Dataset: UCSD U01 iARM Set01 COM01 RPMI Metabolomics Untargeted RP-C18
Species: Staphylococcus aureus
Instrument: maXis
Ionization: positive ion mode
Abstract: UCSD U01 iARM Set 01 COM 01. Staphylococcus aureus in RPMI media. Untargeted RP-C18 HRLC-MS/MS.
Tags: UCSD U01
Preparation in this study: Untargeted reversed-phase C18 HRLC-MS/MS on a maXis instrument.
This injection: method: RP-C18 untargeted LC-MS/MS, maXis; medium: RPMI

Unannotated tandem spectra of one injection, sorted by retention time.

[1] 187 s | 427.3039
strong (>30%): 215.1483
medium (5-30%): 70.0738 86.1048 185.1739 216.1514
weak (<5%): 72.0893 155.0913 169.1418 213.1684 229.1644 284.1342

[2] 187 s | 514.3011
strong (>30%): 229.1642
medium (5-30%): 70.0736 159.0852 187.0805 230.1671
weak (<5%): 72.0891 183.1583

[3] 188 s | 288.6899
strong (>30%): 110.0794 178.1428 223.1651
medium (5-30%): 70.0738 86.1045 111.0821 116.0789 179.1456 224.1675 251.1603
weak (<5%): 83.0683 93.0528 95.0685 138.0745 155.1014 181.1173 206.1376 252.1622

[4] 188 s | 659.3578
strong (>30%): 245.1237
medium (5-30%): 217.1430 246.1269 268.1759 392.1939 489.2489 490.2522
weak (<5%): 70.0737 169.1062 171.1217 218.1461 316.1770 387.2518 415.2478 560.2868 659.3580

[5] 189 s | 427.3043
strong (>30%): 215.1486
medium (5-30%): 70.0736 72.0889 86.1049 102.0635 110.0793 116.0782 129.1104 155.0909 167.0915 169.1418 171.1585 183.1581 185.1742 199.1536 201.1312 211.1538 216.1517 226.1288 229.1649 244.1742 284.1351

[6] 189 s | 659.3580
strong (>30%): 245.1240
medium (5-30%): 70.0738 217.1431 246.1273 268.1762 392.1945 489.2489 490.2520
weak (<5%): 143.1263 169.1060 171.1218 218.1464 316.1769 387.2519 415.2467 560.2877 659.3582

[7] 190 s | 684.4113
strong (>30%): 230.1233 243.1439 356.2302
medium (5-30%): 86.1048 213.0965 215.1485 231.1262 244.1469 329.1935 357.2330 427.3051 455.3005
weak (<5%): 70.0738 133.0692 185.1742 213.1698 328.2346 342.2139 456.3041 684.4113

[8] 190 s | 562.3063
strong (>30%): 229.1645
medium (5-30%): 70.0736 104.0609 130.0944 175.1165 185.1011 203.1120 230.1673 360.2076
weak (<5%): 141.0746 157.1060 183.1580 186.1040 229.1135 316.1436

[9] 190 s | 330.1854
strong (>30%): 70.0737 72.0896 120.0891 141.1106 143.1267 171.1214 217.1435 245.1243
medium (5-30%): 71.0773 84.0531 102.0637 110.0795 116.0781 130.0723 148.0693 169.1063 169.1411 218.1460 225.1076 227.1126 246.1301 268.1754

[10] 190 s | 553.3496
strong (>30%): 212.1123 229.1644 245.1231
medium (5-30%): 70.0737 86.1048 120.0890 136.0842 167.0901 183.1586 184.1176 195.0858 211.1530 230.1231 230.1671 308.1719 309.1557 325.1985 326.1860 343.2100 440.2630 441.2684 553.3500

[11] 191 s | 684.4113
strong (>30%): 230.1235 243.1440 356.2303
medium (5-30%): 86.1048 213.0967 215.1485 231.1262 244.1470 329.1934 357.2333 427.3050 455.3005
weak (<5%): 70.0738 133.0693 185.1739 213.1696 328.2345 342.2139 456.3042 684.4114

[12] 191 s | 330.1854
strong (>30%): 70.0738 72.0895 120.0890 141.1105 143.1266 171.1217 217.1430 245.1236
medium (5-30%): 84.0528 102.0626 110.0789 116.0787 130.0600 146.1061 148.0691 169.1055 169.1407 174.1347 218.1469 225.1069 227.1139 268.1750

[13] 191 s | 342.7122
strong (>30%): 86.1050 215.1484 243.1441
medium (5-30%): 70.0736 72.0883 87.1087 102.0632 110.0797 133.0695 183.1592 185.1743 197.1385 213.0966 216.1517 230.1238 244.1458
weak (<5%): 116.0782 129.1115 170.1257 211.1517 214.0989 231.1791

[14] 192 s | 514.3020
strong (>30%): 229.1645
medium (5-30%): 70.0736 159.0856 183.1588 187.0800 230.1682
weak (<5%): 72.0894 86.1046 110.0800 129.1101 143.1264 169.1431 197.1371 226.1283

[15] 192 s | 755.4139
strong (>30%): 212.1124 229.1645 244.1393 440.2642
medium (5-30%): 86.1047 167.0903 184.1172 201.1327 213.1152 230.1675 309.1601 316.1618 343.2094 413.2165 423.2376 441.2672 527.2616 553.3513 755.4141
weak (<5%): 70.0739 245.1359 411.2728

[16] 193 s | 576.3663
strong (>30%): 110.0795 183.1584 211.1537 223.1653 251.1602 326.2189
medium (5-30%): 70.0739 86.1051 116.0790 138.0748 178.1432 184.1614 212.1568 224.1684 229.1646 244.1395 245.1243 252.1631 327.2218 436.2446 461.3008 576.3670

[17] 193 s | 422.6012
strong (>30%): 70.0742 84.0890 86.1050 110.0791 115.0940 129.1110 136.0833 147.1204 226.1284 262.1497 359.2053
medium (5-30%): 84.0520 102.0628 130.0963 183.1581 198.1333 199.1174 201.1327 213.0975 215.1499 245.1375 339.2164

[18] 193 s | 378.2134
strong (>30%): 70.0738 86.1044 157.0695 167.0902 173.1373 175.0809 184.1172 201.1325 203.0761 212.1126 229.1639 309.1569
medium (5-30%): 110.0790 115.0583 120.0880 125.0797 130.0594 130.0703 183.1586 195.0859 239.1500 244.1398

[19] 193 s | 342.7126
strong (>30%): 70.0737 86.1050 110.0796 130.0732 215.1492 243.1438
medium (5-30%): 84.0881 102.0613 116.0785 120.0876 129.0750 133.0686 166.0680 180.1049 183.1592 185.1759 213.0957 216.1571 223.1646 230.1263 239.1234 251.1594

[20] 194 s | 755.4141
strong (>30%): 212.1127 229.1647 440.2646
medium (5-30%): 86.1048 167.0905 184.1174 213.1155 230.1677 244.1396 309.1602 316.1621 343.2099 413.2162 423.2378 441.2677 527.2620 755.4151
weak (<5%): 70.0738 195.0859 203.0763 326.1839 553.3513

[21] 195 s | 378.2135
strong (>30%): 70.0735 86.1049 157.0696 167.0906 175.0809 184.1166 201.1324 203.0763 212.1122 229.1642 309.1560
medium (5-30%): 115.0583 115.0943 120.0896 125.0799 129.1105 130.0730 158.0699 173.1381 183.1588 195.0864 239.1490

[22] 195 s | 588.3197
strong (>30%): 166.0954 169.1426 197.1380 263.1504 326.1828
medium (5-30%): 70.0738 120.0892 170.1457 181.1063 183.1583 198.1407 199.1175 209.1017 211.1539 264.1529 298.1866 327.1870 374.1836 392.1947 588.3199
weak (<5%): 227.1134 229.1280

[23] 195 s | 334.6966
strong (>30%): 70.0738 156.1112 167.0907 201.1333 212.1122 229.1650
medium (5-30%): 86.1049 88.0484 125.0793 139.0960 141.1112 150.0626 183.1228 183.1586 184.1166 195.0855 202.1367 239.1496 263.1497 264.1454 309.1556 326.1850

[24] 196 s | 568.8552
strong (>30%): 226.1288 230.1239 468.2609
medium (5-30%): 70.0740 129.1109 133.0694 198.1336 213.0969 231.1267 339.2152 469.2635
weak (<5%): 86.1049 115.0951 227.1317 243.1469 340.2180 356.2332 371.2060 440.2652 451.2340 553.3519 567.3309

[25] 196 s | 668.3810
strong (>30%): 212.1131 229.1651 440.2653
medium (5-30%): 70.0740 167.0907 184.1176 195.0861 201.1333 213.1158 230.1682 309.1591 326.1839 343.2102 423.2384 441.2684
weak (<5%): 264.1453 292.1406 377.2322 651.3552

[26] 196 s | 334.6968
strong (>30%): 70.0740 86.1048 156.1111 167.0908 201.1332 212.1131 229.1651
medium (5-30%): 88.0483 125.0793 139.0957 141.1113 157.1136 166.0948 183.1229 183.1590 184.1167 195.0860 202.1361 239.1498 263.1512 264.1466 309.1574

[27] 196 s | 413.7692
strong (>30%): 86.1050 115.0954 129.1108 197.1383 198.1345 226.1286
medium (5-30%): 70.0742 84.0523 84.0893 102.0633 110.0803 132.1109 171.0847 183.1583 215.1493 227.1309 228.1831 229.1645 243.1458 294.1910 339.2149 342.2628

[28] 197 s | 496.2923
strong (>30%): 70.0740 183.1588 266.1245 351.2153
medium (5-30%): 86.1049 155.0907 169.0709 183.0861 184.1628 211.1548 215.1490 238.1293 267.1281 328.2362 352.2188 379.2110
weak (<5%): 110.0798 120.0890 129.1100 143.1275 217.1429 229.1647

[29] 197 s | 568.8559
strong (>30%): 226.1291 230.1241 468.2612
medium (5-30%): 70.0740 129.1110 133.0696 198.1339 213.0971 231.1270 339.2155 469.2639
weak (<5%): 86.1049 115.0952 183.1590 227.1319 243.1472 340.2182 356.2338 371.2058 440.2650 553.3525 567.3315

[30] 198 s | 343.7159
strong (>30%): 70.0739 112.0955 169.1176 186.1444 197.1132 214.1402
medium (5-30%): 86.1048 120.0893 127.0955 140.0910 152.0907 154.1075 155.0907 156.0867 157.1173 164.0911 215.1436 217.1440 225.1091 229.1650 274.1676 311.1955

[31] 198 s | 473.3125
strong (>30%): 86.1051 215.1492 229.1653 243.1449
medium (5-30%): 70.0736 72.0898 102.0630 110.0791 118.0942 120.0903 129.1104 171.0857 183.1596 197.1386 211.1522 216.1523 219.0899 230.1673 231.1814 232.1844 244.1471 244.1769

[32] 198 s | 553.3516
strong (>30%): 229.1653 326.2201
medium (5-30%): 70.0739 86.1051 186.1336 200.1492 228.1449 230.1683 327.2234
weak (<5%): 110.0799 126.0637 141.1117 155.0917 155.1271 183.1220 195.1222 201.1512 212.1136 269.1715 284.1360 325.2000 447.2558

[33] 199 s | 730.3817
strong (>30%): 244.1764 730.3819
medium (5-30%): 70.0740 129.1110 147.1220 217.1440 226.1657 245.1798 340.1457 391.2483 488.3030
weak (<5%): 130.0953 167.0907 218.1472 243.0906 245.1395 341.1480 459.2213 487.2172 489.3057

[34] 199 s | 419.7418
strong (>30%): 70.0741 155.0910 183.1591 217.1436 230.1243 245.1388 252.1452 337.2364
medium (5-30%): 120.0896 127.0955 133.0694 156.0940 184.1613 213.0969 218.1474 231.1279 240.1814 246.1427 302.1619 338.2384 365.2313 399.2169

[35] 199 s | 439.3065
strong (>30%): 183.1589 211.1542 229.1654
medium (5-30%): 70.0741 86.1053 116.0792 184.1626 212.1580 230.1681 324.2417 326.2201 439.3055
weak (<5%): 98.0691 126.0637 185.1733 325.2440 327.2233

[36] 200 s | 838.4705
strong (>30%): 337.2365 365.2318 594.3435 595.3462 838.4712
medium (5-30%): 155.0910 183.1587 217.1439 230.1240 245.1393 252.1452 338.2390 366.2348 399.2172 440.2658 577.3161 581.3631 596.3485 609.3585 610.3615 741.4164
weak (<5%): 512.3041

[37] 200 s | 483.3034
strong (>30%): 70.0741 183.1585 211.1547 215.1492
medium (5-30%): 84.0534 86.1047 98.0682 126.0639 129.1113 155.0909 195.1236 216.1516 217.1452 230.1252 244.1763 284.1349 294.1938 308.2091 312.2039 391.2486 409.2574 426.2863

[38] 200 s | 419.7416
strong (>30%): 70.0741 155.0911 183.1592 217.1440 230.1243 245.1394 337.2358
medium (5-30%): 120.0891 127.0954 133.0697 156.0943 213.0973 218.1476 231.1264 240.1823 246.1418 252.1457 302.1634 338.2391 365.2319 399.2171 400.2210

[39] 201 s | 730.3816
strong (>30%): 244.1766 730.3824
medium (5-30%): 70.0740 129.1109 147.1220 217.1440 226.1657 245.1395 245.1799 340.1457 391.2478 488.3033
weak (<5%): 130.0953 167.0910 218.1471 243.0911 341.1484 459.2220 487.2172 489.3064

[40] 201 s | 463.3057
strong (>30%): 86.1050 129.1111 226.1293 339.2159
medium (5-30%): 70.0739 72.0896 84.0530 84.0896 102.0633 115.0950 118.0954 183.1585 197.1391 198.1346 214.1654 215.1493 227.1323 228.1814 231.1811 243.1488 340.2189 453.2975

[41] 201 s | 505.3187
strong (>30%): 136.0845 229.1654
medium (5-30%): 70.0741 86.1051 183.1590 230.1686 249.1711
weak (<5%): 137.0879 201.1333 250.1748

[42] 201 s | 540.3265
strong (>30%): 200.1496 215.1494
medium (5-30%): 70.0741 86.1050 141.1117 155.1272 183.1230 183.1590 195.1227 201.1525 211.1544 216.1530 228.1450 230.1245 294.1940 308.2096 312.2038 316.1988 391.2486 409.2585 426.2857 537.3207

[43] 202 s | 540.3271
strong (>30%): 200.1497 215.1496
medium (5-30%): 70.0741 86.1049 126.0639 141.1115 155.1276 183.1227 183.1594 195.1229 201.1528 211.1550 216.1527 228.1453 230.1248 308.2100 312.2047 316.1987 391.2486 409.2595 426.2864 537.3208

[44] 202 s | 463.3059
strong (>30%): 86.1050 129.1114 226.1296 339.2163
medium (5-30%): 70.0743 72.0896 84.0530 84.0899 102.0640 110.0802 115.0955 116.0795 118.0949 183.1591 197.1382 198.1339 215.1497 227.1315 228.1810 243.1475 340.2177 453.2978

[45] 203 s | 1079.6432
strong (>30%): 852.5094 853.5125 865.5055 1079.6437
medium (5-30%): 215.1493 228.1454 308.2097 325.2001 409.2585 537.3217 620.3613 636.3923 638.3714 639.3753 764.4555 854.5161 866.5061
weak (<5%): 200.1495 765.4568 834.4977 848.4842 867.5134

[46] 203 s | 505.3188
strong (>30%): 136.0847 226.1290 229.1653 230.1243
medium (5-30%): 70.0739 86.1053 110.0803 120.0896 169.1437 183.1593 197.1396 198.1344 213.0971 217.1435 230.1684 231.1260 249.1716 325.2007 339.2161 438.2884 468.2625 469.2645

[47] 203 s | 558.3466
strong (>30%): 263.1506 360.2058
medium (5-30%): 70.0744 171.1594 264.1540 361.2088
weak (<5%): 126.0641 167.1275 195.1230 199.1543 229.1658 362.2111

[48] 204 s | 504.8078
strong (>30%): 226.1297 230.1247 468.2622
medium (5-30%): 70.0741 101.0795 133.0698 136.0851 169.1433 197.1389 198.1350 213.0977 215.1503 227.1334 229.1656 231.1272 243.1467 325.2003 339.2166 371.2077 438.2880 440.2675 469.2654

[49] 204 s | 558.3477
strong (>30%): 263.1508 360.2060
medium (5-30%): 70.0742 171.1591 195.1233 264.1541 361.2088
weak (<5%): 126.0641 167.1279 199.1545 229.1658 327.2240 362.2113

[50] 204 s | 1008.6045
strong (>30%): 567.3333 680.4203 779.4919 780.4949 1008.6055
medium (5-30%): 226.1294 230.1248 325.2003 339.2161 438.2870 468.2621 568.3359 581.3498 652.4248 681.4233 682.4262 751.4962 781.4980
weak (<5%): 329.1953 469.2650 539.3380 582.3525

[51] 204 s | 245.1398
strong (>30%): 120.0895 154.0833
medium (5-30%): 70.0745 98.0684 103.0621 112.0361 121.0938 153.0753 155.0865 172.1224 217.1444 245.1393
weak (<5%): 91.0625 99.0744 105.0783 126.0866 131.0582 137.0833

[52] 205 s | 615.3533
strong (>30%): 136.0849 217.1445 235.1549 245.1398 337.2365 359.2072 360.2073
medium (5-30%): 70.0740 116.0793 120.0896 155.0909 183.1595 211.1548 233.1069 244.1407 252.1464 261.1016 262.1516 263.1518 284.1388 341.1949 365.2330

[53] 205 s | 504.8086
strong (>30%): 226.1300 230.1252 468.2628
medium (5-30%): 70.0743 101.0797 115.0958 133.0702 169.1436 197.1391 198.1352 213.0983 214.1663 227.1332 229.1665 231.1277 243.1476 307.1908 325.2008 339.2169 371.2070 438.2875 469.2671

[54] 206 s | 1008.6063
strong (>30%): 567.3340 680.4213 779.4929 780.4957 1008.6066
medium (5-30%): 226.1298 230.1249 325.2012 339.2167 438.2875 468.2630 568.3369 581.3496 652.4254 681.4243 682.4262 751.4971 781.4991
weak (<5%): 329.1958 469.2651 539.3390 582.3529

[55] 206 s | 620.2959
strong (>30%): 217.1447 233.1070 245.1403 261.1026 360.2067
medium (5-30%): 70.0741 116.0798 120.0898 167.0912 183.1599 185.1024 218.1479 244.1409 246.1433 263.1516 340.1462 341.1966 358.1580 361.2104 478.0073 540.0255 558.0366

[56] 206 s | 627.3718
strong (>30%): 229.1662 286.1887 383.2441
medium (5-30%): 70.0743 155.0916 217.1449 230.1690 245.1400 252.1452 287.1932 337.2384 384.2469 399.2188 530.3158 627.3721
weak (<5%): 127.0957 183.1592 227.1148 270.1574 302.1625 344.1957 531.3201

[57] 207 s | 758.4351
strong (>30%): 344.1967 588.3248
medium (5-30%): 199.1188 217.1451 227.1144 245.1400 268.1782 345.1996 491.2691 589.3278 758.4359
weak (<5%): 70.0743 171.1231 229.1298 247.1412 326.1855 346.2015 387.2552 415.2508 471.2421 590.3306 659.3638

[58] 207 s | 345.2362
strong (>30%): 110.0804 178.1444 223.1671 251.1628
medium (5-30%): 70.0743 86.1053 111.0831 138.0762 166.0716 183.1601 206.1405 224.1701 229.1669 252.1655 330.2073
weak (<5%): 95.0697 116.0801 179.1470 211.1565 233.1514 234.1364

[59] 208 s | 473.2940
strong (>30%): 217.1448 229.1666
medium (5-30%): 70.0744 120.0903 183.1604 218.1482 230.1696 245.1401
weak (<5%): 284.1384 376.2393

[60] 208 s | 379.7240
strong (>30%): 70.0746 72.0900 120.0900 199.1191 217.1452 227.1148 245.1407
medium (5-30%): 84.0535 102.0638 118.0955 141.1118 143.1278 169.1075 169.1435 171.1231 183.1234 218.1483 229.1300 246.1434 268.1788 326.1869 344.1969

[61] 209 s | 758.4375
strong (>30%): 344.1974 588.3262
medium (5-30%): 70.0745 199.1191 217.1454 227.1147 229.1302 245.1406 268.1789 345.2002 491.2701 589.3292 758.4379
weak (<5%): 171.1235 218.1486 228.1177 247.1418 326.1861 387.2560 415.2517 471.2432 659.3655

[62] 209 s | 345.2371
strong (>30%): 110.0808 178.1449 223.1676 251.1632
medium (5-30%): 70.0745 86.1056 111.0834 138.0763 166.0722 183.1602 206.1401 224.1697 229.1671 252.1660 330.2080
weak (<5%): 83.0693 95.0695 116.0807 179.1487 211.1555 233.1513 234.1365

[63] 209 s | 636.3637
strong (>30%): 233.1410 261.1367 376.2034
medium (5-30%): 70.0746 116.0804 120.0902 136.0860 233.1776 234.1443 261.1728 262.1398 279.1477 358.2286 377.2057 541.8269
weak (<5%): 86.1056 211.1557 234.1805 244.1425 262.1756 280.1523 493.3011
